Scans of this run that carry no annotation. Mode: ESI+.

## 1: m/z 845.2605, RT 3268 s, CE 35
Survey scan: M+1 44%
strong (>30%): 271.157 549.382 801.360 827.052
medium (5-30%): 302.328 343.313 365.202 538.097 630.373 682.301 687.381 735.821 737.129 783.150

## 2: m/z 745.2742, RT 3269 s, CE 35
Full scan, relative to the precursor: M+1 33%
strong (>30%): 727.433
medium (5-30%): 271.186 433.172 579.464 596.495 597.486 708.673 709.501 726.525
weak (<5%): 417.351 547.362 614.343 615.419 651.390

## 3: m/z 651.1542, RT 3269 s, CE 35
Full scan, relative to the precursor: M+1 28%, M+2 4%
strong (>30%): 271.118 519.206
weak (<5%): 433.251 475.200 565.165

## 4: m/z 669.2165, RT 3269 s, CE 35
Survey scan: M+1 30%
strong (>30%): 323.079 651.392
medium (5-30%): 283.276 321.385 339.378 342.995 357.217 503.423 521.507 539.170 589.667 603.210 607.395 650.394

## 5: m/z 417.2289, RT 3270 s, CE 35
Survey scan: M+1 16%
strong (>30%): 399.325
medium (5-30%): 353.302 371.338 398.452
weak (<5%): 355.425

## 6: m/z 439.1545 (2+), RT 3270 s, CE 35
strong (>30%): 365.119 374.114
medium (5-30%): 310.404 311.245 322.108 365.756 401.135 419.324 421.403 430.108 567.325 569.319
weak (<5%): 335.343 420.429

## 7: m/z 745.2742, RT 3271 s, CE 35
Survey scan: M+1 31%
strong (>30%): 709.422 727.414
medium (5-30%): 271.173 417.367 579.416 596.412 597.446 708.577 726.408
weak (<5%): 433.226 547.578

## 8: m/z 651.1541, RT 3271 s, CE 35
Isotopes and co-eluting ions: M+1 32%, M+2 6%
strong (>30%): 271.118 519.235
medium (5-30%): 433.111 565.189
weak (<5%): 475.186

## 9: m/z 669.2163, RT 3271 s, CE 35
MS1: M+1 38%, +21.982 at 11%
strong (>30%): 651.404
medium (5-30%): 321.395 323.211 350.268 421.787 500.584 521.543 565.392 589.477 597.243 632.543 637.459 648.511 650.219

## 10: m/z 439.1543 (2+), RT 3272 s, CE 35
strong (>30%): 365.121 374.066
medium (5-30%): 311.121 322.171 365.803 401.104 419.284 421.395 430.103 567.272 569.373 599.438
weak (<5%): 310.297 420.533

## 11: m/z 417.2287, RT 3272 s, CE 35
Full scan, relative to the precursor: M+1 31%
strong (>30%): 399.335
medium (5-30%): 353.327 355.403 371.329
weak (<5%): 209.134 337.380 381.319

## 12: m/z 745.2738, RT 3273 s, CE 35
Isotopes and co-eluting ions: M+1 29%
strong (>30%): 709.419 727.406
medium (5-30%): 271.058 547.378 579.492 596.496 597.477 708.532 726.459
weak (<5%): 417.303 433.291 614.402 615.397

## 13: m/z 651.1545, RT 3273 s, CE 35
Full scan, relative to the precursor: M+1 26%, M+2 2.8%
strong (>30%): 271.158 519.266
medium (5-30%): 433.107
weak (<5%): 475.163 565.273

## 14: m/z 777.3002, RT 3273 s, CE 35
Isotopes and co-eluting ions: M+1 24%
strong (>30%): 741.416 758.605 759.348
medium (5-30%): 551.445 593.452 610.437 611.376 628.511 629.335 646.435 647.378 683.526 723.349 740.347

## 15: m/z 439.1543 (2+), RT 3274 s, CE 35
strong (>30%): 365.206
medium (5-30%): 311.194 322.103 374.079 401.140 430.052 567.312
weak (<5%): 419.287 595.145 599.347

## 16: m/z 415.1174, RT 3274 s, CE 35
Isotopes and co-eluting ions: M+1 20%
strong (>30%): 241.076 369.070 397.141
medium (5-30%): 190.951 207.123 208.951 265.179 329.168 379.244
weak (<5%): 163.003 283.239

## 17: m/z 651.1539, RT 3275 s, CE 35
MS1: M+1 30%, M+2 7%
strong (>30%): 271.098 519.175
weak (<5%): 433.146 475.207 565.168

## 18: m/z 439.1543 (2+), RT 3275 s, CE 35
strong (>30%): 365.143 374.083
medium (5-30%): 311.102 322.176 365.848 401.166 430.040 567.302
weak (<5%): 310.193 419.114 421.401 569.355 595.343 599.286

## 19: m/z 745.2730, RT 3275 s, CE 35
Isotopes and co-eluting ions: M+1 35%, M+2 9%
strong (>30%): 709.408 727.449
medium (5-30%): 271.198 417.342 433.199 547.261 579.444 596.354 597.314 614.427 708.534 726.490
weak (<5%): 615.460 651.499

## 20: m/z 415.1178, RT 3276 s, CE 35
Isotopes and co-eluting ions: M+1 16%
strong (>30%): 369.149 397.052
medium (5-30%): 207.103 208.978 241.045 265.121 329.281 379.155
weak (<5%): 163.074 191.034

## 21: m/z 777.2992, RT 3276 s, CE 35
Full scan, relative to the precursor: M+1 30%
strong (>30%): 741.363 758.542 759.383
medium (5-30%): 610.830 611.467 628.288 629.424 646.383 647.319 723.474 740.375
weak (<5%): 593.444 596.690 701.531

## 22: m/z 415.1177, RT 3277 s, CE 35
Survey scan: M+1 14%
strong (>30%): 369.193 397.138
medium (5-30%): 207.123 208.990 240.987 265.141 329.288 379.241
weak (<5%): 163.038 191.006 283.247

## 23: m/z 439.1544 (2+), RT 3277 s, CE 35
strong (>30%): 365.108
medium (5-30%): 311.112 365.772 374.116 401.188 419.215 430.375 567.244 595.381
weak (<5%): 300.039 322.183 374.778 421.291 569.439

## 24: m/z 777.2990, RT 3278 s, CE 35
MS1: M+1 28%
strong (>30%): 741.428 759.336
medium (5-30%): 611.444 628.693 629.411 646.346 647.444 723.405 740.480 758.628
weak (<5%): 519.010 575.215 593.449 701.365

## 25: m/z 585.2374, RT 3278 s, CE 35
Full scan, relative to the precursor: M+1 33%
strong (>30%): 437.229
medium (5-30%): 277.094 297.235 391.250 419.376 436.517 455.208 509.266 567.353
weak (<5%): 311.235 351.182 454.382 549.355 566.535

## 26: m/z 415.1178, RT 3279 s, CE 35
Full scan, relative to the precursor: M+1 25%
strong (>30%): 369.069 397.032
medium (5-30%): 207.084 209.008 241.052 265.217 329.133 379.164
weak (<5%): 163.035 191.054

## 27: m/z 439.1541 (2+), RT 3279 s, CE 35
strong (>30%): 365.141 374.121
medium (5-30%): 311.209 322.028 365.777 401.226 430.226 567.246
weak (<5%): 310.259 419.272 429.496 595.418 599.408 725.367

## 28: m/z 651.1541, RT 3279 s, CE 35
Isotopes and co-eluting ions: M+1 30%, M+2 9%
strong (>30%): 271.125 519.192
medium (5-30%): 433.194
weak (<5%): 475.220 565.251

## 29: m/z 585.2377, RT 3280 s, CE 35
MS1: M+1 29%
strong (>30%): 437.270
medium (5-30%): 277.163 297.233 351.106 391.270 419.290 436.423 454.458 455.275 509.379 549.310 566.621 567.445
weak (<5%): 418.678

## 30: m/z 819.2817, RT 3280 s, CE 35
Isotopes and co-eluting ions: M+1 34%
strong (>30%): 671.415 688.610 689.365 800.377 801.505
medium (5-30%): 271.046 519.185 567.367 595.399 613.293 653.269 670.485 725.423 743.413

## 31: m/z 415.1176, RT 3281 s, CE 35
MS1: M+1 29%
strong (>30%): 369.099 397.036
medium (5-30%): 207.145 209.010 241.097 265.199 329.241 379.061
weak (<5%): 162.991 191.027 283.199

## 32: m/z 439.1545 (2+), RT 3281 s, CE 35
strong (>30%): 365.149
medium (5-30%): 311.127 374.056 401.164 430.301 567.209 595.377
weak (<5%): 321.996 365.838 419.304 421.404 429.645 599.324 725.373

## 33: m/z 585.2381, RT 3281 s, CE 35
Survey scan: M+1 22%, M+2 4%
strong (>30%): 437.246
medium (5-30%): 277.202 297.239 351.147 391.369 419.271 454.729 455.352 509.288 566.678 567.401
weak (<5%): 401.283

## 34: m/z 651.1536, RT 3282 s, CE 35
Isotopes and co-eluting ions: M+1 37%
strong (>30%): 271.092 519.173
medium (5-30%): 433.155
weak (<5%): 565.257

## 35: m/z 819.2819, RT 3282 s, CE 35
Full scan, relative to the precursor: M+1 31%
strong (>30%): 671.385 689.369 801.461
medium (5-30%): 519.275 567.441 595.401 612.717 613.457 653.204 670.503 688.333 725.436 743.478 800.573

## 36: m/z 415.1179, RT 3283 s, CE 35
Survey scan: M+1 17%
strong (>30%): 397.048
medium (5-30%): 207.087 209.067 240.970 265.061 329.153 369.060 379.138
weak (<5%): 191.030

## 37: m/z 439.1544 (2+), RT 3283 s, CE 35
strong (>30%): 365.153
medium (5-30%): 311.144 365.850 374.244 401.126 430.028 567.307
weak (<5%): 322.025 373.574 419.295 595.345 599.291

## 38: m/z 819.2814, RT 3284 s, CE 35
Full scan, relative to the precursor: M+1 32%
strong (>30%): 671.390 689.366 801.485
medium (5-30%): 519.259 567.414 595.290 613.411 653.369 670.514 688.330 743.366 800.414
weak (<5%): 271.154 577.412

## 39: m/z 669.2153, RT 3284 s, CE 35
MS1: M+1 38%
strong (>30%): 291.362 323.132 359.389 487.577 539.330 651.230
medium (5-30%): 337.230 341.182 403.429 553.299 607.399 623.194 624.960 649.819

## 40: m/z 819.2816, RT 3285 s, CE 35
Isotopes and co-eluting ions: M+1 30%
strong (>30%): 671.373 689.378 801.470
medium (5-30%): 595.448 613.409 653.470 670.416 688.344 725.391 743.370 800.404
weak (<5%): 437.346 567.444 577.380

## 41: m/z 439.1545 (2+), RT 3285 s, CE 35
strong (>30%): 365.117
medium (5-30%): 311.112 365.773 373.591 374.276 401.180 430.295 567.315 595.351
weak (<5%): 310.310 322.092 419.308 599.422 725.294

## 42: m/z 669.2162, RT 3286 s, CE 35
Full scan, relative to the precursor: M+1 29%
strong (>30%): 291.343 323.190 339.016 519.139 624.641 651.046
medium (5-30%): 394.932 493.336 557.417 621.399 623.289 637.347 639.258 659.737

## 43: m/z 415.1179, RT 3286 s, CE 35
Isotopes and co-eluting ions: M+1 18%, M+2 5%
strong (>30%): 397.025
medium (5-30%): 207.084 208.958 240.984 265.185 329.228 369.109 379.169
weak (<5%): 190.903

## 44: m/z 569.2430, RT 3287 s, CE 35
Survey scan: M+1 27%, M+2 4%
strong (>30%): 389.344
medium (5-30%): 390.361
weak (<5%): 551.408

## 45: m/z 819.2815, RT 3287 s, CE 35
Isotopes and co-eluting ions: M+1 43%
strong (>30%): 671.423 689.339 801.489
medium (5-30%): 595.261 613.372 653.493 670.633 688.330 725.348 743.391 800.530
weak (<5%): 437.294 519.344 567.379

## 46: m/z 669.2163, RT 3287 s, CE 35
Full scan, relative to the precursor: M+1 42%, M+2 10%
strong (>30%): 339.386 459.233 624.729 625.402 650.457 651.382
medium (5-30%): 323.163 427.490 447.404 465.042 521.393 539.296 541.682 633.338

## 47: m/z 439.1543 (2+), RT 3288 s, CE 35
strong (>30%): 365.140
medium (5-30%): 311.146 365.754 374.088 401.187 430.099 567.266 595.268
weak (<5%): 322.121 419.285 599.252 725.330

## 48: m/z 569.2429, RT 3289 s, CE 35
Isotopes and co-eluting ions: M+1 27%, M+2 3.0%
strong (>30%): 389.314
medium (5-30%): 390.307
weak (<5%): 551.404

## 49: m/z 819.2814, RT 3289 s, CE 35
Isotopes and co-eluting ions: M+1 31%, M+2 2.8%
strong (>30%): 671.426 689.344 801.417
medium (5-30%): 595.302 613.327 653.429 670.475 688.340 725.402 743.332 800.402
weak (<5%): 567.383 577.391 612.486

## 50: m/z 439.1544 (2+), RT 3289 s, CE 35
strong (>30%): 365.176
medium (5-30%): 311.128 374.122 401.182 430.120 567.292
weak (<5%): 419.278 595.258 599.358

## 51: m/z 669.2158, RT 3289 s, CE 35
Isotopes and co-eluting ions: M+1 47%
strong (>30%): 323.271 650.303 651.441
medium (5-30%): 306.967 321.226 339.220 587.261 593.344 603.901 611.475 613.251 624.501 630.596 633.210

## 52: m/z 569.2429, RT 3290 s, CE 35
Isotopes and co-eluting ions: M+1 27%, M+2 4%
strong (>30%): 389.354
medium (5-30%): 390.320
weak (<5%): 551.425

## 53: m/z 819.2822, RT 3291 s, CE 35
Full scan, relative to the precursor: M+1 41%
strong (>30%): 671.369 688.498 689.383 801.409
medium (5-30%): 595.202 613.326 653.378 670.338 725.470 743.364 800.408
weak (<5%): 519.293 567.243 612.465

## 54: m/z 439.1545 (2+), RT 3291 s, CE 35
strong (>30%): 365.134
medium (5-30%): 311.151 365.780 374.181 401.126 567.354 595.275
weak (<5%): 322.115 429.662 430.296 599.396

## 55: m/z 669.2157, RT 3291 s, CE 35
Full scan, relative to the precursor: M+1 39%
strong (>30%): 323.223 537.880 621.042 650.363 651.230
medium (5-30%): 291.264 341.286 434.855 522.278 562.770 587.637 595.295 632.343 633.575

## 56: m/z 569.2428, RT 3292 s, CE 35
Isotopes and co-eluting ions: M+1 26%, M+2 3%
strong (>30%): 389.286

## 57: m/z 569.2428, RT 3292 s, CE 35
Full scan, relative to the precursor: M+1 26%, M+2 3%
strong (>30%): 389.306
medium (5-30%): 390.317
weak (<5%): 551.375

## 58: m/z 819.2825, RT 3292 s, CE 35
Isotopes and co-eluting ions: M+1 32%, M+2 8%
strong (>30%): 671.409 688.388 689.365 801.450
medium (5-30%): 595.198 612.495 613.314 653.289 670.520 725.487 743.302 800.598
weak (<5%): 519.283 577.415

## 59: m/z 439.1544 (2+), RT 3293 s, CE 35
strong (>30%): 365.122
medium (5-30%): 311.095 365.751 374.051 401.168 430.195 567.355 595.394
weak (<5%): 322.168 374.774 419.248 421.372 599.392 725.285

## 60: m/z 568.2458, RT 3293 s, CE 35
strong (>30%): 388.338 389.352
weak (<5%): 550.363

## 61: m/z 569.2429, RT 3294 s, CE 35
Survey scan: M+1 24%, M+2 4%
strong (>30%): 389.300
weak (<5%): 551.395

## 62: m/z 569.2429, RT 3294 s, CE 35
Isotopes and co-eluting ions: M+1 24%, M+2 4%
strong (>30%): 389.300
medium (5-30%): 390.336
weak (<5%): 551.398

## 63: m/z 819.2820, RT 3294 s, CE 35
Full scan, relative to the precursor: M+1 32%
strong (>30%): 671.384 689.367 801.511
medium (5-30%): 519.338 594.880 595.483 613.327 653.403 670.551 688.326 743.469 800.386
weak (<5%): 577.391 725.419

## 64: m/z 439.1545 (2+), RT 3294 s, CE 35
strong (>30%): 365.157
medium (5-30%): 311.133 365.838 374.210 401.175 430.245 567.374 595.351
weak (<5%): 322.125 419.300 599.351 725.301

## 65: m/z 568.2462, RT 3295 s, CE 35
strong (>30%): 388.288 389.340
weak (<5%): 550.412

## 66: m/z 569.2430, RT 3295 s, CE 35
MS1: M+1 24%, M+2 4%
strong (>30%): 389.317
medium (5-30%): 390.326
weak (<5%): 551.394

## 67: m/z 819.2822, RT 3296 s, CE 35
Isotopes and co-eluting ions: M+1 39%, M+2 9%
strong (>30%): 671.410 689.345 801.402
medium (5-30%): 271.074 595.398 613.277 653.455 670.423 688.322 743.411 800.557
weak (<5%): 567.325 577.414 725.384

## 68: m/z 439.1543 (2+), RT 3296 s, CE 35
strong (>30%): 365.295
medium (5-30%): 311.202 364.638 374.122 401.240 430.297 567.384 595.247
weak (<5%): 322.029 335.155 419.290 421.351 429.398 599.398

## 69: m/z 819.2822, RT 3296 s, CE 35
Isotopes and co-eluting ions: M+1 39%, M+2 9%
strong (>30%): 802.474 803.452
medium (5-30%): 672.405 673.491 689.594 690.376 691.378 785.466
weak (<5%): 615.301 655.520 671.558

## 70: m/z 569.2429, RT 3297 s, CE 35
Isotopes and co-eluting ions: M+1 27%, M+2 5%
strong (>30%): 389.319
medium (5-30%): 390.337
weak (<5%): 551.372

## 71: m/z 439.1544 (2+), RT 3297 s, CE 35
strong (>30%): 365.168
medium (5-30%): 311.193 374.056 401.175 567.322 595.324
weak (<5%): 322.221 419.291 421.390 430.256 599.447 725.332

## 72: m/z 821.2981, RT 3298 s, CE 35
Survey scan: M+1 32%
strong (>30%): 802.559 803.470
medium (5-30%): 672.407 673.499 690.349 691.391
weak (<5%): 614.330 689.330 785.490

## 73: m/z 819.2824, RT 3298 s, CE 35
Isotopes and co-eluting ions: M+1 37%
strong (>30%): 671.432 689.338 801.508
medium (5-30%): 519.267 567.372 595.295 613.291 653.388 670.404 688.469 725.325 743.469 800.463
weak (<5%): 271.121

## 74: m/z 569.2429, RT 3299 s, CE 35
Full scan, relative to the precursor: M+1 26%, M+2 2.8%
strong (>30%): 389.307

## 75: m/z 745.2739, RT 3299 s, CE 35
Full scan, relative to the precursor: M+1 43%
strong (>30%): 579.401 597.538 709.382 727.432
medium (5-30%): 449.342 578.494 596.909 615.447 633.223 651.477 708.589 726.414
weak (<5%): 399.281 417.242

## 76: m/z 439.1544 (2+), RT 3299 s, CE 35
strong (>30%): 365.163
medium (5-30%): 311.221 365.834 374.194 401.087 429.597 430.270 567.177 595.340
weak (<5%): 322.035 373.570 419.288 421.439 599.347

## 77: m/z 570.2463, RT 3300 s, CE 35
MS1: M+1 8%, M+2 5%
strong (>30%): 389.332
medium (5-30%): 390.339
weak (<5%): 551.346

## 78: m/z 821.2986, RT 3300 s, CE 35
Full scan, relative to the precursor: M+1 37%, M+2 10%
strong (>30%): 802.458 803.444
medium (5-30%): 672.492 673.451 690.394 691.371 785.548
weak (<5%): 614.270 689.529

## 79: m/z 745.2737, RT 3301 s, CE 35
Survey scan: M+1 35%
strong (>30%): 579.308 597.300 709.510 727.356
medium (5-30%): 651.438 708.471 726.613
weak (<5%): 417.365 475.267 493.501 615.394 633.517 669.331 691.493

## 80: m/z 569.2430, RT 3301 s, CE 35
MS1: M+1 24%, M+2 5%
strong (>30%): 389.371
weak (<5%): 551.437

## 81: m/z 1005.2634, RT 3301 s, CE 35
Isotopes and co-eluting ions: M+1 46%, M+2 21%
strong (>30%): 975.223
medium (5-30%): 337.329 519.212 986.532 987.356
weak (<5%): 451.362

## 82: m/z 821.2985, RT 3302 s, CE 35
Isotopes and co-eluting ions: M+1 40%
strong (>30%): 802.666 803.488
medium (5-30%): 672.410 673.416 690.469 691.407 785.508
weak (<5%): 614.275 689.649

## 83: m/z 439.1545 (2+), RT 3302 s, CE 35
strong (>30%): 365.128
medium (5-30%): 311.120 365.817 374.094 401.259 430.309 567.288
weak (<5%): 267.166 322.044 421.309 429.526 595.280 599.322 725.331

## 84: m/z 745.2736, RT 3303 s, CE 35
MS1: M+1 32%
strong (>30%): 579.402 597.345 709.400 727.339
medium (5-30%): 449.227 493.279 578.527 596.309 615.329 633.310 651.364 708.566 726.473
weak (<5%): 669.369

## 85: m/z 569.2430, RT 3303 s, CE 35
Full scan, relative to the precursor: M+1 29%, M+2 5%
strong (>30%): 389.370
weak (<5%): 388.431 551.403

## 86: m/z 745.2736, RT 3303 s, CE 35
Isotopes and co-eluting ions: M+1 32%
strong (>30%): 579.367 597.366 709.375 727.318
medium (5-30%): 615.217 651.440 710.358 728.365
weak (<5%): 449.285 493.294 580.469 633.406 669.455 691.432

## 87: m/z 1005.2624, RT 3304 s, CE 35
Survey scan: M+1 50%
strong (>30%): 975.354
medium (5-30%): 519.169 987.442
weak (<5%): 703.144 986.395

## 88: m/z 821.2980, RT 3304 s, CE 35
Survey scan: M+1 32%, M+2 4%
strong (>30%): 802.446 803.440
medium (5-30%): 672.531 673.446 690.414 691.364
weak (<5%): 655.487 689.557 785.476

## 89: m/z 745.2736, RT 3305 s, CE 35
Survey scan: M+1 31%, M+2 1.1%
strong (>30%): 579.471 597.251 709.480 727.361
medium (5-30%): 399.359 417.399 615.358 651.573 708.417 726.507
weak (<5%): 449.303 493.175 578.348 669.293

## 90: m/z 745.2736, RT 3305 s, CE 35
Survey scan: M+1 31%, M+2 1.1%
strong (>30%): 579.380 597.396 709.355 727.313
medium (5-30%): 651.399 710.420 728.413
weak (<5%): 417.383 449.303 493.307 615.321 633.332

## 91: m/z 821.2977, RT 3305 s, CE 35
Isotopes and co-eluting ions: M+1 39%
strong (>30%): 802.454 803.471
medium (5-30%): 672.461 673.452 690.373 691.337
weak (<5%): 689.415 785.549

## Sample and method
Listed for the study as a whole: Petroselinum crispum, blank sample
MS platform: LTQ-FT (Thermo Fisher Scientific)
This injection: cultivar: Paramount; treatment: cultivation shelf grown, 15N labeled; organism: Petroselinum crispum
Data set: LC-MS analysis of parsley
